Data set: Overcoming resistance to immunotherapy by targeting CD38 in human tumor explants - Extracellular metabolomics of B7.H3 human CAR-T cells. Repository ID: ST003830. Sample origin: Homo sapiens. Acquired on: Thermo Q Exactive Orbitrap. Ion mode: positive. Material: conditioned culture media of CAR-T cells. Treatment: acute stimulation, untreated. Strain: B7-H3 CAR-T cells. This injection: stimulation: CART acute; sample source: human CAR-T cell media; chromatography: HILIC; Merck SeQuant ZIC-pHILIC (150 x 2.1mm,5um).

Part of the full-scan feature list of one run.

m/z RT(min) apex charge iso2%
341.232 1.80 2.8e5 - -
357.167 1.80 2.8e5 - -
508.376 1.80 2.7e5 - -
460.270 1.82 1.5e6 1 -
329.005 1.82 1.3e6 - -
327.008 1.82 1.3e6 - -
360.181 1.82 1.2e6 - -
387.193 1.82 1.0e6 1 -
301.216 1.82 9.9e5 - -
441.208 1.82 9.6e5 1 -
297.242 1.82 9.0e5 - -
359.221 1.82 7.8e5 1 -
453.168 1.82 7.8e5 1 -
343.188 1.82 7.8e5 - -
303.232 1.82 7.5e5 - -
473.265 1.82 7.1e5 - -
299.162 1.82 6.9e5 - -
321.242 1.82 6.8e5 - -
279.232 1.82 6.4e5 - -
380.280 1.82 6.2e5 - -
171.138 1.82 6.2e5 - -
361.237 1.82 6.1e5 - -
267.195 1.82 6.1e5 - -
271.227 1.82 5.6e5 - -
159.065 1.82 5.5e5 - -
390.212 1.82 4.3e5 - -
359.164 1.82 4.1e5 - -
385.235 1.82 4.1e5 - -
353.267 1.82 3.8e5 - -
353.079 1.82 3.7e5 - -
293.196 1.82 3.6e5 - -
379.211 1.82 3.4e5 - -
105.070 1.82 3.3e5 - -
277.128 1.82 3.2e5 - -
624.394 1.82 3.1e5 - -
356.278 1.82 3.1e5 - -
363.253 1.82 3.1e5 - -
299.222 1.82 3.0e5 - -
369.263 1.82 3.0e5 - -
442.338 1.82 2.8e5 - -
